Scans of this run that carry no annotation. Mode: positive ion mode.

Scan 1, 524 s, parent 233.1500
135.1608 (47), 149.1365 (39), 149.9561 (3), 173.1947 (5), 175.2059 (10), 189.2371 (6), 191.2045 (6), 205.2525 (33), 215.2256 (100), 215.9337 (16)

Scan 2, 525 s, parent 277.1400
123.1210 (4), 149.1129 (11), 203.2519 (4), 205.2475 (3), 217.2683 (5), 219.2424 (5), 259.3000 (100), 260.2642 (4)

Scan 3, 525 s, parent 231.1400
121.1358 (32), 123.1528 (29), 135.1410 (26), 137.0794 (8), 147.1383 (13), 149.1035 (28), 157.2014 (3), 161.1466 (39), 163.0389 (3), 171.2195 (3), 173.2081 (11), 175.1228 (100), 176.0877 (3), 185.1441 (7), 187.2237 (7), 188.1569 (5), 189.1794 (56), 195.2270 (4), 199.2211 (3), 203.1823 (47), 212.2269 (4), 213.1959 (45)

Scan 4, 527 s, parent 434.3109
99.0053 (5), 185.2242 (12), 186.1767 (8), 287.2773 (5), 291.8965 (6), 322.3741 (5), 332.2813 (10), 333.4021 (5), 334.8545 (15), 349.3712 (5), 355.7320 (5), 360.3329 (5), 371.3881 (5), 376.3688 (100), 377.4260 (12), 378.4271 (14), 389.4493 (16), 398.4304 (5), 402.3800 (8), 406.3531 (9), 416.3739 (53), 417.5128 (20)

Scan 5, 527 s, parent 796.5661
277.2864 (19), 311.3445 (27), 402.2412 (18), 421.4461 (92), 504.8741 (37), 527.6036 (25), 590.6296 (19), 644.7939 (18), 650.8719 (19), 657.8179 (31), 676.7804 (21), 684.7410 (25), 715.9008 (25), 733.5178 (20), 738.0175 (19), 738.7754 (44), 749.7979 (34), 762.6099 (17), 764.6593 (27), 766.7701 (33), 778.6459 (100), 779.5101 (94)

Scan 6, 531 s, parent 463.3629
363.4140 (2), 376.4447 (94), 377.4456 (100), 404.4535 (3), 406.4850 (9), 419.5017 (15), 429.5043 (3), 432.4669 (3), 446.5133 (33), 447.4285 (10)

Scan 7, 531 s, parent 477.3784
209.1302 (62), 209.9131 (5), 297.3680 (4), 298.1798 (4), 337.3358 (9), 364.3094 (19), 365.3493 (10), 376.3536 (100), 377.3665 (78), 378.3797 (19), 390.4047 (14), 403.3713 (3), 414.4218 (4), 417.3468 (7), 419.4735 (11), 431.3398 (5), 432.3399 (14), 442.4105 (3), 445.3730 (9), 458.5329 (8), 459.4422 (26), 460.4532 (12)

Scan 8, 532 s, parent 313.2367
99.1154 (28), 123.1302 (4), 140.1708 (10), 143.0466 (4), 151.1986 (5), 207.9149 (2), 225.2701 (31), 240.2717 (3), 257.3041 (6), 267.3306 (24), 268.2437 (3), 283.2824 (22), 284.2070 (5), 295.3151 (100), 296.3114 (6)

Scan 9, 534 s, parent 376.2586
294.3263 (7), 358.4283 (100), 359.3179 (7)

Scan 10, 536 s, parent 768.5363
193.2333 (9), 392.4214 (11), 393.3592 (22), 482.4181 (7), 598.5706 (9), 628.4241 (10), 638.5328 (10), 646.9800 (13), 670.6921 (7), 674.5430 (8), 683.4668 (11), 692.7400 (13), 696.2230 (9), 705.4780 (19), 708.5430 (7), 709.8826 (9), 724.6531 (10), 725.4738 (7), 733.6237 (14), 736.6257 (16), 750.7385 (100), 751.6658 (24)

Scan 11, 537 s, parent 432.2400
123.1637 (6), 125.0534 (3), 211.1389 (5), 219.2700 (4), 251.2758 (4), 313.2448 (3), 317.1739 (3), 343.4091 (8), 344.3183 (9), 351.4034 (3), 369.3116 (18), 372.4055 (5), 374.4594 (41), 376.4191 (6), 386.1368 (3), 387.3689 (23), 390.4660 (5), 413.7207 (11), 414.4789 (58), 415.3741 (100), 416.1735 (3), 417.2567 (3)

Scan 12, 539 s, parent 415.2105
91.1203 (2), 119.0966 (100), 120.1308 (33), 127.0228 (7), 133.0731 (5), 151.0993 (2), 247.2695 (3), 277.1684 (5), 278.2344 (4), 295.1901 (18), 296.2047 (13), 353.4157 (4), 360.2556 (2), 371.4196 (4), 397.4224 (5), 398.3888 (10), 399.4166 (3)

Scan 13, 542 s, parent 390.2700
278.2880 (8), 288.2802 (18), 289.2835 (4), 293.2987 (8), 306.3017 (96), 307.3025 (28), 308.3290 (17), 316.3678 (10), 317.3807 (5), 327.3264 (13), 330.4022 (6), 334.3560 (5), 344.4216 (4), 345.3169 (9), 348.4194 (5), 360.3799 (5), 362.3907 (7), 371.3687 (24), 372.3947 (100), 373.3099 (17), 374.4257 (13), 375.4268 (7)

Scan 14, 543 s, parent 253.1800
123.1488 (6), 125.1673 (4), 137.1436 (5), 138.1084 (9), 139.1387 (5), 141.1124 (4), 151.1867 (4), 153.1403 (7), 169.1444 (5), 177.1715 (4), 178.1923 (4), 179.2271 (5), 180.2171 (8), 193.1927 (5), 195.1506 (32), 196.2177 (14), 197.1538 (11), 211.2163 (5), 217.2163 (11), 221.0842 (8), 235.2458 (100), 236.1510 (13)

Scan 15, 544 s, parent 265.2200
123.1413 (27), 125.1337 (8), 127.1548 (14), 133.1180 (7), 137.1645 (9), 141.1570 (4), 149.1141 (11), 159.1729 (5), 163.1782 (6), 173.1673 (5), 177.1699 (4), 187.2314 (7), 189.2141 (18), 191.2257 (6), 207.1800 (12), 209.1737 (6), 219.2357 (10), 223.2244 (7), 229.2842 (27), 233.2382 (4), 247.2387 (100), 248.1082 (4)

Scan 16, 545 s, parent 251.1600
111.1207 (4), 113.1268 (9), 121.0616 (6), 123.1502 (100), 128.1446 (4), 129.1620 (15), 135.0242 (6), 137.1601 (6), 149.1247 (39), 149.8878 (6), 151.1623 (13), 155.1212 (5), 163.0676 (9), 167.2019 (8), 177.2218 (23), 179.2175 (16), 181.2147 (22), 193.2374 (18), 194.1590 (5), 205.2462 (22), 207.2628 (7), 219.1860 (14)

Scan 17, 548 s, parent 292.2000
163.0979 (5), 191.1346 (6), 201.1915 (9), 202.2604 (7), 208.1981 (6), 209.2531 (14), 217.2529 (9), 218.2672 (23), 222.2828 (8), 232.2311 (8), 235.2816 (7), 236.2697 (7), 245.3001 (11), 246.2511 (21), 247.2731 (8), 251.2170 (26), 256.2903 (8), 257.2865 (6), 260.3269 (27), 273.3296 (25), 274.2982 (100), 275.2613 (28)

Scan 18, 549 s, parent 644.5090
140.1792 (3), 393.4007 (4), 487.5632 (3), 490.5872 (5), 505.5734 (69), 506.4319 (2), 514.5298 (5), 516.5898 (5), 531.6262 (9), 532.5934 (100), 533.5337 (3), 584.6320 (2), 600.7534 (8), 602.7353 (10), 626.7203 (21), 627.7741 (3)

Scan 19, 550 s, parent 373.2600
137.1473 (4), 153.1921 (9), 159.0440 (3), 203.2458 (4), 207.2344 (5), 236.0924 (7), 263.3146 (4), 271.2988 (10), 274.0464 (8), 296.7108 (5), 303.3711 (6), 307.9534 (4), 313.3800 (8), 315.3926 (8), 325.8148 (9), 327.3618 (11), 328.6643 (7), 332.3833 (4), 337.3987 (17), 341.3935 (18), 356.4095 (100), 357.3412 (40)

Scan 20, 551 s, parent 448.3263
113.1301 (8), 121.0229 (6), 123.1051 (8), 308.3761 (9), 346.3227 (9), 347.3875 (9), 367.3965 (6), 369.4280 (7), 374.4222 (33), 375.3929 (44), 385.2865 (31), 388.4168 (14), 390.4361 (56), 402.4813 (9), 403.4817 (33), 412.4767 (7), 413.4090 (9), 416.3447 (15), 430.4431 (100), 431.4236 (32), 432.2545 (61), 433.3580 (6)

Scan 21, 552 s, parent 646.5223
140.1527 (4), 395.4274 (4), 492.5732 (3), 506.5991 (8), 507.5759 (32), 532.5924 (2), 533.6669 (16), 534.5845 (100), 535.2796 (7), 601.5708 (4), 628.6549 (4), 631.7303 (3)

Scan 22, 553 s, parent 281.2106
95.0854 (17), 109.1009 (30), 115.0387 (18), 121.1007 (18), 123.0800 (16), 123.1164 (28), 125.0957 (13), 127.1113 (12), 135.1163 (23), 137.0957 (18), 149.0592 (27), 149.1320 (22), 151.1478 (13), 164.0825 (13), 179.1060 (12), 205.1580 (12), 221.1888 (19), 245.1893 (18), 249.0732 (17), 263.1998 (47), 264.1949 (13), 281.2067 (100)

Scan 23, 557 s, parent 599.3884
138.1552 (26), 166.1765 (3), 184.2313 (6), 211.0722 (5), 216.2108 (55), 224.2534 (7), 298.3501 (100), 302.3107 (28), 311.2665 (4), 335.4066 (4), 385.3930 (83), 386.0777 (7), 416.4061 (44), 467.5286 (76), 468.4057 (4), 525.4158 (4), 538.5511 (7), 539.5635 (7), 541.5459 (5), 567.5145 (8), 581.6219 (11), 582.5676 (4)

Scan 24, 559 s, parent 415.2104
91.0888 (2), 119.1356 (100), 127.0577 (5), 133.0735 (5), 229.1835 (3), 247.2103 (3), 277.1661 (7), 279.2920 (3), 295.1871 (26), 299.2573 (4), 397.3591 (7)

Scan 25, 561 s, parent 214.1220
115.9571 (5), 128.0413 (8), 129.8917 (10), 137.1517 (5), 141.8314 (7), 143.8287 (23), 151.0662 (2), 155.1181 (20), 158.0246 (100), 181.8961 (3), 183.2242 (13), 195.2511 (27), 197.8797 (7)

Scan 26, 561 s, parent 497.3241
365.4401 (6), 379.4338 (5), 383.4726 (6), 384.3947 (31), 385.3220 (9), 399.3524 (4), 410.3303 (100), 411.0914 (10), 412.3317 (4), 413.4471 (4), 423.4402 (8), 434.4808 (6), 437.5175 (12), 439.4252 (18), 451.4725 (9), 452.4716 (9), 453.3781 (5), 464.4247 (4), 465.4371 (11), 478.5110 (16), 479.4549 (51), 480.4107 (20)

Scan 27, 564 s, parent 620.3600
101.0596 (8), 111.0438 (29), 112.0470 (8), 129.0542 (36), 130.0576 (12), 183.1011 (27), 184.1046 (18), 185.1061 (8), 201.1115 (100), 202.1148 (57), 203.1165 (28), 255.1584 (12), 256.1620 (10), 329.1583 (13), 330.1615 (20), 331.1644 (16), 385.2115 (9), 401.2154 (14), 402.2189 (33), 403.2213 (40), 531.2690 (8), 603.3246 (20)

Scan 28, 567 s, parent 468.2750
295.3170 (7), 366.3053 (9), 378.3828 (8), 384.3105 (20), 393.4133 (13), 395.3234 (7), 405.4371 (21), 407.3572 (19), 408.3445 (17), 409.4320 (8), 410.3556 (48), 411.4778 (10), 421.4183 (7), 422.3506 (22), 423.3905 (35), 432.5022 (9), 433.4714 (12), 435.4497 (12), 436.4567 (14), 449.4318 (49), 450.4322 (100), 451.4559 (36)

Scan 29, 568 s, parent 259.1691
95.0854 (18), 109.1009 (12), 135.0800 (41), 137.0957 (22), 149.0593 (89), 149.0955 (12), 161.0957 (15), 175.0752 (15), 175.1113 (19), 187.1111 (16), 189.0907 (21), 189.1268 (42), 201.1268 (37), 203.1061 (100), 203.1423 (19), 213.1264 (13), 215.1424 (35), 217.1214 (23), 217.1580 (51), 231.1370 (15), 231.1735 (16), 241.1579 (36)

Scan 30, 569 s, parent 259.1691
95.1303 (5), 123.1543 (3), 137.1365 (76), 149.0854 (32), 163.1531 (3), 165.1797 (15), 173.1047 (4), 175.2256 (10), 185.1417 (10), 187.1676 (8), 189.1874 (23), 199.1896 (10), 201.1942 (43), 203.2251 (63), 215.2116 (56), 216.0654 (2), 217.2693 (91), 218.1721 (3), 222.9634 (4), 231.2345 (23), 240.2461 (11), 241.2749 (100)

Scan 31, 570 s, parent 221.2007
119.1539 (2), 121.1646 (4), 124.0954 (2), 133.1333 (5), 135.1348 (6), 137.1466 (5), 147.1403 (7), 151.1304 (9), 163.1746 (22), 165.1840 (17), 175.1786 (10), 177.2048 (3), 178.1609 (3), 179.1556 (12), 193.2026 (9), 203.2412 (100)

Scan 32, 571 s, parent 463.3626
323.2757 (3), 350.3409 (4), 355.2039 (3), 376.3720 (38), 387.2538 (5), 389.4087 (4), 390.3983 (15), 400.3515 (3), 403.2401 (6), 404.4297 (3), 405.4754 (13), 407.1447 (12), 417.4102 (9), 418.3548 (19), 427.4518 (3), 431.3698 (6), 444.4976 (6), 445.5305 (39), 446.3079 (100), 447.3288 (3), 463.3579 (13)

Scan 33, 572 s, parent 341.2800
156.1770 (4), 191.1956 (20), 210.2672 (100), 210.9940 (23), 241.2847 (4), 257.2414 (6), 270.0361 (17), 273.2950 (60), 282.7042 (8), 284.7876 (4), 292.3376 (9), 295.3510 (16), 297.3601 (9), 325.2794 (4), 326.2097 (4)

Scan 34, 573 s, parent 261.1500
115.0956 (8), 135.1760 (2), 139.1817 (18), 149.1226 (8), 161.1877 (4), 187.2109 (3), 189.2110 (4), 201.2472 (7), 204.2312 (3), 214.2384 (2), 215.2667 (22), 215.9030 (3), 219.2570 (6), 243.2989 (100), 244.1997 (7)

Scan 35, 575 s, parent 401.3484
111.1421 (2), 183.1990 (4), 201.1878 (47), 202.1017 (3), 229.2630 (3), 265.2228 (23), 273.3398 (4), 311.2651 (12), 325.3849 (3), 326.3836 (4), 329.3060 (46), 337.3508 (4), 338.3922 (15), 341.3998 (10), 356.4248 (11), 357.2655 (3), 365.4439 (18), 366.4260 (3), 382.4581 (6), 383.4083 (100), 384.3394 (17), 392.7518 (4)

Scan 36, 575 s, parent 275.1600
125.1347 (4), 149.0965 (9), 151.1206 (2), 153.1922 (100), 177.2042 (3), 201.2393 (4), 203.2447 (4), 205.2408 (4), 215.2534 (8), 217.2230 (7), 229.2459 (9), 231.2495 (5), 233.2444 (6), 257.2626 (49), 258.1868 (7)

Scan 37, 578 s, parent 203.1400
109.1116 (29), 111.1299 (3), 119.1345 (17), 123.1417 (6), 133.1150 (44), 135.1734 (14), 143.0889 (68), 147.1832 (100), 161.9822 (7), 175.1540 (63), 175.7891 (6), 186.2003 (14)

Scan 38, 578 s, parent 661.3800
140.1429 (100), 141.1463 (16), 181.0823 (2), 393.3086 (4), 394.3081 (6), 409.3006 (4), 506.3884 (3), 521.3745 (3), 521.4341 (5), 522.3680 (2), 547.4321 (13), 548.4325 (55), 549.4369 (12), 632.5061 (9), 633.5128 (10)

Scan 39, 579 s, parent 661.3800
140.1650 (3), 252.3151 (5), 409.4520 (3), 520.6340 (3), 521.6104 (20), 522.6830 (8), 545.6082 (3), 547.6194 (15), 548.6401 (100), 549.6149 (32), 587.6569 (4), 601.6653 (6), 603.6807 (3), 626.6888 (3), 627.7885 (8), 629.6489 (4), 632.7581 (36), 633.7417 (21), 642.6550 (5), 643.6619 (18), 644.5692 (6), 652.4127 (3)

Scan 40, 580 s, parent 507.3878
140.1065 (1), 241.1398 (9), 353.2645 (11), 395.2624 (59), 435.3428 (1), 507.3874 (100)

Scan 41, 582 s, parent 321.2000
155.2002 (3), 245.2454 (100), 245.8640 (11), 247.1550 (2), 285.3496 (4), 289.3307 (5), 291.3033 (12), 303.3723 (30)

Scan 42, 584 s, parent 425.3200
123.1478 (6), 140.1724 (6), 255.3104 (7), 293.3219 (5), 303.3390 (4), 323.3862 (8), 324.3401 (5), 337.3361 (6), 351.3197 (14), 352.3760 (6), 362.4030 (7), 365.3803 (50), 366.4284 (6), 367.3768 (18), 369.2700 (21), 378.4524 (14), 379.4200 (10), 380.3954 (17), 393.4238 (22), 407.4282 (100), 408.3631 (17), 410.4594 (8)

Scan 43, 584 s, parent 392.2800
207.1119 (3), 293.2053 (2), 294.1880 (2), 308.1959 (45), 317.2043 (5), 336.1461 (25), 373.2652 (3), 374.2413 (17), 392.2805 (100)

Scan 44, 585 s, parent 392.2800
306.3463 (2), 336.3627 (13), 374.4576 (100), 375.2938 (8)

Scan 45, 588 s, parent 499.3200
302.3284 (22), 339.3417 (5), 355.4094 (6), 359.4097 (5), 399.4223 (26), 409.4483 (9), 410.4176 (100), 412.4834 (76), 424.5176 (6), 425.4620 (13), 436.4319 (7), 439.3704 (20), 441.5164 (29), 454.5037 (29), 455.4535 (7), 463.5631 (9), 467.4514 (9), 469.5737 (9), 480.7434 (16), 481.5780 (68), 482.5791 (18), 490.7639 (7)

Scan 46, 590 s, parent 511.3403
364.3600 (3), 397.4752 (5), 399.3893 (24), 406.4602 (4), 409.4378 (4), 410.4076 (58), 411.4472 (14), 412.3832 (100), 413.1007 (6), 435.5015 (8), 451.4935 (16), 452.7074 (5), 453.5359 (81), 454.4724 (3), 466.4572 (8), 475.4953 (6), 477.5312 (3), 479.4528 (8), 492.7627 (8), 493.5518 (40), 494.5021 (11), 502.9152 (6)

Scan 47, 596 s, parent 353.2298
149.1219 (3), 171.1923 (3), 195.2003 (3), 237.2637 (3), 239.2869 (5), 251.2581 (20), 269.2380 (100), 269.8504 (12), 271.2687 (10), 277.3166 (16), 289.3440 (5), 295.3013 (3), 317.3514 (5), 321.3571 (45), 322.2271 (4), 335.4023 (38), 336.3346 (3)

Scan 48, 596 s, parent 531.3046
156.1575 (13), 283.3088 (13), 376.3622 (74), 387.2825 (17), 411.4178 (27), 413.4334 (14), 415.4249 (19), 419.4959 (23), 429.4491 (14), 468.5233 (27), 471.5063 (54), 473.4318 (35), 485.5165 (19), 486.5202 (18), 495.5292 (14), 496.4280 (16), 498.7474 (15), 499.4386 (36), 512.5966 (27), 513.4853 (100), 514.5027 (32), 522.2089 (19)

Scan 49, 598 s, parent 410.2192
140.1147 (15), 221.2025 (4), 255.3189 (10), 298.3627 (7), 307.2969 (7), 308.3196 (6), 309.2530 (6), 319.2853 (8), 326.3306 (13), 327.2848 (4), 335.3682 (6), 336.3419 (9), 347.4302 (7), 349.3339 (8), 351.2957 (6), 365.3645 (10), 375.4193 (6), 377.4271 (7), 378.4002 (11), 391.3604 (40), 392.3770 (100), 393.2908 (25)

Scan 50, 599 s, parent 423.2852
96.1259 (42), 306.2895 (3), 307.3370 (3), 310.3319 (2), 320.3535 (2), 321.3363 (7), 350.3630 (100), 351.3319 (3), 363.3920 (4), 377.4453 (34), 378.3900 (36), 379.1517 (3), 391.4467 (4), 405.4419 (27), 406.4363 (3)

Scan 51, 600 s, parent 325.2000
97.0737 (3), 109.0759 (7), 111.1182 (3), 121.1341 (7), 123.1016 (17), 125.0793 (3), 137.0933 (23), 139.1794 (8), 153.1294 (4), 195.1644 (4), 197.1621 (4), 199.2266 (3), 251.2773 (9), 252.3146 (4), 261.2753 (4), 269.2975 (5), 279.2215 (11), 280.3425 (4), 307.3369 (100), 308.3266 (10)

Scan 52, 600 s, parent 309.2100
123.1443 (6), 135.1507 (5), 189.2442 (3), 195.2146 (3), 207.1729 (3), 221.1110 (9), 235.2917 (2), 267.2314 (7), 272.0898 (3), 279.8231 (2), 291.3599 (100), 300.1603 (4)

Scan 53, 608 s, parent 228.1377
102.0573 (12), 105.0877 (8), 112.1508 (11), 114.1296 (14), 135.0826 (19), 141.0502 (18), 153.1866 (14), 166.1138 (19), 175.1706 (100), 178.0615 (10), 187.1724 (7)

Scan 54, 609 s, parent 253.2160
109.0661 (3), 123.0913 (6), 138.1704 (9), 140.1743 (4), 149.1635 (3), 151.1833 (3), 153.1148 (7), 169.1916 (2), 177.2290 (3), 179.2061 (4), 196.2454 (18), 197.2097 (13), 207.2313 (8), 211.1832 (4), 221.2696 (5), 225.2574 (4), 235.2854 (100), 236.2385 (16)

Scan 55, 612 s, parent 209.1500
107.1046 (3), 109.1374 (6), 111.1337 (4), 121.1376 (5), 123.1407 (8), 137.1576 (5), 139.1362 (8), 149.1539 (13), 152.1567 (6), 153.1106 (8), 177.2271 (3), 181.2126 (9), 191.2223 (100)

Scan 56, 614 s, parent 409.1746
123.1438 (5), 140.1376 (43), 255.2987 (3), 293.3552 (3), 296.3381 (5), 306.3555 (6), 307.3496 (8), 308.3358 (8), 309.3749 (5), 325.3523 (3), 335.3824 (4), 336.3581 (4), 349.4066 (12), 351.4183 (7), 353.4318 (6), 362.4356 (4), 363.4110 (9), 364.4397 (4), 377.4447 (9), 390.4433 (34), 391.4582 (100), 392.4513 (26)

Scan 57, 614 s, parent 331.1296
123.1252 (5), 149.1297 (20), 175.0771 (40), 181.1538 (8), 191.2140 (5), 203.2472 (5), 209.2066 (20), 227.1524 (8), 231.2111 (27), 247.3026 (17), 259.2640 (4), 271.3006 (10), 272.2535 (6), 273.3384 (10), 275.2349 (60), 275.8809 (6), 277.1710 (4), 287.3113 (5), 295.2442 (13), 299.2887 (5), 313.3512 (100), 314.2136 (9)

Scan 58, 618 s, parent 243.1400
149.1811 (2), 185.2237 (5), 187.2279 (10), 201.1785 (12), 207.2291 (2), 213.2668 (3), 215.2360 (100), 216.2566 (3), 225.2310 (26), 226.1373 (3)

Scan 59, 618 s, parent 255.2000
123.1481 (5), 137.1569 (4), 138.8768 (4), 149.1395 (3), 153.1216 (8), 155.2025 (3), 157.1381 (3), 171.1748 (4), 179.2203 (3), 181.1595 (5), 191.2192 (5), 193.2065 (3), 195.2107 (65), 196.0020 (5), 197.1976 (9), 199.2359 (20), 209.2241 (21), 211.2658 (5), 213.2670 (2), 223.2335 (3), 237.2859 (100), 237.9449 (14)

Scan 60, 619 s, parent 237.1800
111.1525 (4), 119.0992 (19), 121.1460 (6), 123.1266 (6), 139.1624 (7), 140.1704 (5), 149.1157 (5), 153.1304 (11), 167.2046 (7), 177.2070 (8), 178.1399 (3), 179.2128 (28), 180.2003 (8), 181.2064 (14), 181.9228 (2), 195.1736 (100), 196.2202 (3), 209.2239 (8)

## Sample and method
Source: Homo sapiens
Acquired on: LTQ Orbitrap Velos
Method: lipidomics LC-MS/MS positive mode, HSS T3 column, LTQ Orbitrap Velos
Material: primary human airway epithelial cells
Time: 24 h
Treatment: icMERS-CoV infection
Data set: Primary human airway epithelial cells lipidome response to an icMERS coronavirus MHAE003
